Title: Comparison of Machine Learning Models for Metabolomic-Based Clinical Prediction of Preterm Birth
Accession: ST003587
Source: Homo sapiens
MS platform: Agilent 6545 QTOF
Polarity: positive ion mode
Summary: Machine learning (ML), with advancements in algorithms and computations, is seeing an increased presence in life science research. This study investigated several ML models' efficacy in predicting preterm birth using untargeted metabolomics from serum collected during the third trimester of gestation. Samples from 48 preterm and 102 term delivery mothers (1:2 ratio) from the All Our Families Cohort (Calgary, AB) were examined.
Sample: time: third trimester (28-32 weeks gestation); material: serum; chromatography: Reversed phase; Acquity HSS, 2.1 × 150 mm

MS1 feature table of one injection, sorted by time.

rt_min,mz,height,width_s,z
9.86,673.422,1.4e3,14,2
9.86,315.230,7.4e2,4,-
9.86,263.197,6.8e2,4,-
9.86,295.165,6.6e2,4,-
9.87,456.611,1.1e3,11,-
9.87,384.258,6.4e2,12,-
9.89,240.098,6.5e2,5,-
9.89,586.308,6.8e2,4,-
9.89,549.336,6.0e2,11,3
9.90,515.312,8.1e2,4,2
9.90,580.290,7.4e2,4,-
9.90,441.936,6.7e2,13,-
9.90,501.332,1.2e3,12,-
9.91,268.148,2.7e3,5,-
9.91,297.146,1.0e3,5,2
9.91,381.223,9.6e2,7,-
9.91,509.845,3.3e3,12,2
9.91,648.931,9.9e2,12,-
9.91,271.187,8.0e2,4,-
9.92,651.911,1.7e3,13,-
9.92,434.224,1.0e3,3,-
9.92,270.315,6.0e2,13,-
9.93,365.192,7.6e2,5,-
9.94,373.237,1.5e3,12,2
9.94,649.433,7.4e2,13,-
9.94,501.834,7.3e2,12,-
9.95,651.409,2.4e3,14,1
9.95,547.356,6.3e2,5,-
9.95,317.207,8.3e2,6,-
9.95,534.660,7.0e2,8,3
9.95,292.654,7.0e2,5,-
9.96,718.529,1.1e3,11,-
9.96,351.213,7.5e2,9,-
9.96,546.354,2.3e3,5,-
9.96,280.190,1.0e3,4,-
9.96,421.745,9.3e2,4,2
9.96,568.334,9.3e2,5,-
9.96,201.975,7.0e2,17,-
9.97,310.155,3.7e3,4,1
9.97,315.193,1.1e3,5,-
9.97,309.204,6.0e2,8,-
9.97,215.107,1.5e3,4,2
9.98,185.588,3.9e3,4,2
9.98,299.161,3.1e3,4,1
9.98,194.593,2.3e3,4,2
9.98,161.096,2.1e3,4,-
9.98,206.101,1.8e3,4,2
9.98,249.183,1.8e3,5,-
9.98,101.950,1.5e3,18,-
9.98,393.157,1.4e3,4,1
9.98,142.976,1.2e3,18,-
9.98,332.221,1.1e3,4,-
9.98,209.117,1.1e3,3,-
9.98,449.148,8.5e2,3,-
9.98,107.966,8.0e2,12,-
9.98,328.179,8.0e2,3,2
9.98,269.136,6.8e2,2,-
9.98,363.155,6.6e2,3,-
9.98,138.980,6.4e2,20,-
9.98,370.257,2.5e3,4,1
9.98,626.918,1.5e3,11,2
9.98,479.319,1.4e3,11,2
9.98,294.205,1.0e3,3,-
9.98,269.138,6.8e2,3,-
9.98,237.111,6.0e2,4,-
9.99,331.187,3.9e3,7,1
9.99,570.353,1.3e3,4,1
9.99,488.835,6.3e2,11,-
10.00,629.396,3.9e3,11,2
10.01,487.832,3.8e3,10,2
10.01,186.185,1.0e3,5,-
10.02,437.210,1.3e3,4,-
10.02,400.722,1.0e3,3,2
10.02,630.399,1.0e3,11,2
10.02,246.623,3.9e3,4,2
10.03,269.208,8.7e2,10,-
10.03,498.255,8.0e2,4,-
10.03,305.208,6.3e2,7,-
10.03,157.083,1.0e3,19,-
10.04,539.317,3.8e3,7,-
10.04,674.502,1.1e3,11,-
10.04,437.193,8.2e2,3,-
10.05,495.292,7.6e2,4,-
10.05,519.985,7.6e2,10,-
10.06,604.905,2.0e3,13,2
10.06,505.309,1.1e3,9,3
10.06,257.151,8.7e2,3,-
10.06,457.808,6.3e2,12,-
10.06,465.819,3.5e3,13,2
10.06,327.192,3.4e3,4,1
10.06,429.141,7.2e2,3,-
10.06,349.160,7.0e2,2,-
10.06,596.391,7.0e2,13,2
10.07,329.207,2.6e3,4,-
10.07,467.260,3.8e3,7,1
10.07,140.068,2.8e3,2,-
10.07,583.349,6.0e2,12,-
10.08,457.305,1.4e3,13,-
10.08,279.193,7.4e2,4,-
10.09,269.643,7.4e2,6,-
10.10,534.292,1.5e3,6,1
10.10,808.474,1.2e3,5,2
10.10,275.633,6.6e2,7,-
10.10,762.977,2.6e3,3,2
10.10,580.290,2.2e3,6,1
10.10,298.144,1.9e3,5,2
10.10,276.633,1.7e3,6,-
10.10,526.301,1.4e3,5,2
10.10,296.145,1.2e3,7,2
10.10,597.280,1.1e3,9,-
10.10,280.170,8.0e2,8,2
10.10,771.964,6.9e2,3,2
10.10,957.630,6.9e2,14,-
10.10,598.268,6.4e2,8,-
10.10,805.466,6.0e2,4,1
10.11,524.298,2.6e3,5,2
10.11,913.604,1.9e3,7,1
10.11,522.795,1.2e3,5,2
10.11,356.526,7.7e2,3,-
10.11,595.255,7.5e2,7,-
10.11,796.971,7.5e2,4,1
10.12,297.146,3.9e3,7,2
10.12,268.649,2.0e3,6,2
10.12,799.979,1.1e3,5,2
10.12,459.246,8.4e2,6,-
10.12,805.966,6.0e2,4,2
10.12,295.642,1.4e3,7,-
10.12,962.591,9.4e2,5,1
10.13,540.318,2.0e3,4,2
10.13,445.312,1.2e3,9,-
10.13,277.631,9.6e2,6,-
10.13,292.654,2.9e3,6,2
10.13,790.993,1.4e3,4,2
10.13,574.379,8.7e2,12,-
10.14,603.297,2.8e3,7,1
10.14,724.459,7.8e2,11,-
10.14,313.670,6.0e2,9,-
10.14,654.294,5.9e2,7,-
10.14,618.244,5.9e2,7,-
10.15,583.393,1.4e3,15,2
10.15,301.640,6.0e2,5,-
10.16,98.984,1.0e3,5,-
10.17,298.176,4.4e3,4,1
10.17,869.578,2.4e3,11,-
10.17,582.892,2.2e3,14,1
10.17,267.171,1.8e3,4,-
10.18,435.794,5.9e2,12,-
10.18,443.806,3.1e3,11,2
10.18,140.068,2.9e3,5,-
10.18,630.477,9.6e2,10,-
10.19,446.786,4.6e3,12,1
10.19,585.872,3.3e3,15,1
10.19,329.207,2.9e3,6,1
10.19,870.581,1.0e3,10,-
10.19,212.052,6.0e2,4,-
10.19,474.306,6.0e2,11,3
10.19,636.435,2.3e3,10,1
10.19,605.327,8.2e2,3,1
10.20,702.944,8.0e2,13,2
10.21,347.218,1.1e3,6,-
10.21,435.293,1.2e3,10,-
10.21,490.634,1.0e3,15,3
10.21,552.868,6.4e2,13,2
10.22,560.879,3.2e3,13,1
10.22,544.336,2.7e3,5,-
10.22,702.443,1.2e3,13,1
10.22,349.161,7.2e2,3,-
10.22,313.212,6.7e2,7,-
10.22,476.293,1.1e3,11,-
10.23,280.654,2.3e3,5,-
10.23,366.299,1.0e3,4,-
10.24,552.364,1.2e3,12,-
10.24,321.240,1.2e3,4,-
10.24,545.339,6.6e2,5,-
10.24,319.223,2.0e3,5,1
10.24,561.381,1.9e3,12,-
10.24,554.007,6.1e2,13,-
10.25,281.156,6.2e2,6,-
10.26,564.360,1.6e3,13,-
10.26,461.283,1.3e3,12,-
10.26,475.959,1.2e3,12,-
10.28,413.279,8.3e2,12,2
10.28,677.952,8.6e2,12,2
10.29,421.793,2.2e3,12,1
10.29,542.347,2.1e3,13,-
10.29,530.353,1.4e3,12,-
10.29,680.932,1.3e3,13,2
10.29,287.197,1.3e3,4,1
10.30,511.286,6.8e2,5,-
10.30,204.138,1.9e3,3,1
10.30,422.294,1.1e3,10,-
10.30,820.596,6.0e2,12,-
10.31,538.866,3.9e3,12,2
10.31,680.431,2.0e3,13,-
10.31,203.599,1.3e3,4,-
10.31,461.618,9.8e2,12,-
10.31,293.208,9.6e2,7,-
10.31,243.134,9.6e2,5,-
10.31,372.273,7.9e2,4,-
10.32,825.553,3.4e3,10,1
10.32,345.166,8.7e2,5,-
10.32,539.331,8.1e2,11,3
10.32,530.855,7.9e2,12,-
10.32,125.986,2.3e3,68,-
10.33,658.919,2.0e3,13,-
10.33,665.441,8.8e2,4,-
10.33,586.450,7.6e2,9,-
10.34,259.631,1.4e3,4,2
10.34,502.288,1.4e3,4,-
10.34,655.939,1.2e3,12,-
10.34,91.007,1.2e3,101,-
10.35,658.417,3.1e3,12,1
10.35,621.416,1.6e3,4,1
10.35,425.277,1.2e3,14,-
10.35,238.626,5.9e2,4,-
10.36,460.278,6.6e2,4,-
10.37,438.296,2.0e3,4,1
10.37,446.608,9.2e2,9,-
10.37,178.088,1.1e3,4,2
10.37,656.440,9.3e2,13,2
10.37,354.262,8.8e2,5,-
10.37,524.657,7.6e2,14,3
10.38,577.390,2.6e3,4,1
10.38,393.156,1.3e3,4,1
10.38,410.147,8.6e2,3,-
10.38,333.165,7.7e2,4,-
10.38,221.117,8.4e2,4,-
10.38,291.089,6.9e2,4,-
10.38,572.435,6.7e2,3,-
10.38,403.260,6.4e2,12,-
10.39,399.174,2.7e3,4,1
10.39,416.164,1.5e3,3,-
10.39,224.093,1.1e3,4,-
10.39,328.178,1.0e3,3,2
10.39,203.579,8.6e2,4,2
10.39,249.184,1.7e3,4,-
10.40,533.364,4.4e3,4,1
10.40,367.244,1.4e3,3,1
10.40,285.152,3.1e3,4,2
10.40,633.926,1.7e3,13,-
10.40,637.407,1.1e3,13,-
10.40,528.408,1.0e3,4,1
10.41,513.340,1.7e3,3,1
10.41,569.299,1.2e3,4,1
10.41,434.753,9.7e2,4,2
10.41,365.134,9.3e2,4,-
10.42,516.853,3.9e3,12,-
10.42,782.529,1.7e3,11,1
10.42,399.780,6.5e2,13,2
10.42,576.408,2.1e3,3,-
10.42,575.315,1.0e3,3,1
10.42,285.203,8.3e2,5,-
10.42,508.842,7.6e2,14,2
10.42,294.138,7.1e2,3,-
10.43,636.404,4.0e3,14,-
10.43,513.244,8.6e2,3,-
10.43,776.570,8.4e2,10,1
10.43,288.640,7.0e2,5,-
10.43,550.315,6.2e2,5,2
10.43,289.640,2.7e3,5,2
10.43,517.354,2.1e3,14,-
10.43,484.382,1.4e3,4,1
10.43,629.312,8.1e2,5,-
10.43,263.197,7.3e2,15,-
10.44,140.067,2.3e3,4,-
10.44,104.106,2.1e3,5,-
10.44,440.356,1.2e3,4,1
10.44,634.427,1.1e3,12,-
10.44,612.323,8.4e2,4,-
10.44,341.207,6.4e2,8,-
10.44,606.306,7.9e2,6,-
10.44,247.226,7.8e2,3,-
10.45,636.905,2.7e3,13,-
10.45,308.278,8.4e2,5,-
10.45,336.310,7.8e2,4,-
10.45,502.325,7.5e2,6,-
10.45,281.657,6.1e2,6,-
10.45,482.359,3.6e3,6,1
10.45,508.338,1.5e3,13,-
10.45,290.639,1.1e3,5,-
10.45,396.330,1.0e3,4,-
10.45,291.252,7.0e2,4,-
10.46,451.228,1.8e3,3,1
10.46,533.147,1.2e3,3,1
10.46,260.657,8.7e2,5,-
10.46,317.207,6.4e2,5,-
10.46,517.856,6.2e2,15,-
10.47,480.343,2.2e3,6,-
10.47,331.223,1.9e3,7,-
10.47,352.304,9.9e2,4,-
10.47,335.277,6.5e2,4,-
10.48,545.378,1.3e3,3,1
10.48,509.981,9.8e2,14,-
10.49,353.228,1.3e3,4,1
10.49,510.315,7.9e2,13,-
10.50,249.124,2.1e3,4,-
10.50,504.345,1.8e3,6,1
10.50,296.153,1.6e3,3,2
10.50,418.739,1.3e3,3,2
10.50,165.055,1.2e3,4,-
10.50,278.182,8.9e2,3,-
10.50,300.089,2.5e3,4,-
10.50,175.111,1.3e3,4,-
10.50,503.257,1.3e3,3,1
10.50,497.242,1.1e3,4,1
10.51,199.093,3.9e3,4,2
10.51,57.069,3.2e3,5,-
10.51,178.580,2.1e3,4,-
10.51,318.062,1.9e3,4,1
10.51,361.130,1.7e3,4,1
10.51,971.646,8.0e2,8,1
10.51,441.283,7.2e2,3,-
10.51,387.210,7.2e2,3,-
10.51,179.107,6.4e2,4,-
10.51,494.840,3.8e3,13,2
10.51,259.063,2.6e3,4,-
10.51,367.147,2.0e3,4,1
10.51,615.394,1.1e3,14,-
10.51,316.666,1.0e3,3,2
10.51,249.626,6.5e2,4,-
10.53,486.326,1.2e3,14,2
10.53,731.464,7.2e2,13,-
10.53,379.208,7.0e2,4,-
10.54,612.415,1.3e3,14,2
10.54,495.306,1.2e3,12,-
10.54,493.654,6.4e2,15,-
10.55,547.379,2.6e3,8,-
10.55,625.394,7.6e2,4,-
10.55,611.913,2.1e3,14,-
10.55,603.399,5.9e2,13,-
10.56,283.223,1.5e3,4,-
10.57,732.544,8.2e2,11,-
10.58,495.640,8.0e2,14,-
10.59,380.244,1.4e3,9,2
10.59,537.338,9.2e2,4,-
10.60,590.903,6.6e2,12,-
10.60,126.963,6.1e2,56,-
10.60,472.827,4.0e3,12,-
10.60,140.951,1.2e3,34,-
10.60,581.383,9.5e2,9,-
10.60,709.952,8.9e2,14,-
10.61,590.401,1.9e3,12,-
10.62,480.630,1.4e3,11,3
10.62,709.451,1.2e3,14,1
10.62,157.083,1.1e3,75,-
10.62,493.311,9.3e2,4,-
10.62,478.979,6.2e2,14,-
10.62,494.317,6.0e2,6,-
10.62,315.228,6.0e2,4,-
10.63,365.134,4.1e3,8,-
10.63,589.900,2.4e3,12,-
10.64,361.233,9.3e2,4,-
10.64,405.260,7.7e2,4,-
10.64,927.620,1.0e3,11,1
10.64,449.286,8.5e2,4,-
10.64,473.829,7.5e2,10,-
10.65,236.164,2.7e3,4,-
10.65,335.182,7.2e2,4,-
10.65,464.816,6.3e2,12,2
10.65,70.991,1.8e3,107,-
10.66,199.093,1.6e3,5,-
10.66,178.580,3.6e3,4,2
10.66,444.307,3.3e3,3,1
10.66,473.328,1.8e3,12,-
10.66,262.143,1.7e3,4,1
10.66,161.096,7.8e2,4,-
10.66,323.196,6.7e2,5,-
10.67,464.312,1.9e3,10,1
10.67,568.388,1.7e3,13,-
10.69,466.289,1.1e3,9,-
10.69,687.438,1.7e3,13,1
10.69,142.976,1.1e3,50,-
10.70,283.223,2.0e3,5,1
10.70,366.138,6.7e2,8,-
10.70,387.249,6.2e2,5,-
10.71,465.955,1.2e3,14,-
10.71,568.890,6.6e2,13,-
10.71,544.004,6.4e2,13,-
10.71,311.197,2.2e3,7,1
10.71,687.940,1.3e3,13,-
10.71,559.373,9.8e2,12,-
10.71,684.960,7.9e2,12,2
10.72,688.518,7.9e2,10,-
10.74,567.887,3.1e3,13,-
10.74,371.275,1.1e3,16,-
10.74,454.294,1.2e3,12,-
10.74,510.353,6.4e2,6,-
10.75,327.249,1.5e3,12,-
10.75,571.368,1.5e3,13,-
10.75,503.353,9.2e2,7,-
10.76,450.814,2.9e3,11,2
10.76,883.594,1.6e3,11,1
10.76,101.950,1.2e3,58,-
10.77,442.300,8.2e2,11,-
10.78,354.263,6.6e2,4,-
10.79,537.864,7.1e2,12,-
10.80,508.374,1.2e3,7,-
10.80,335.124,1.2e3,4,-
10.80,545.874,3.1e3,13,2
10.80,665.425,2.8e3,13,2
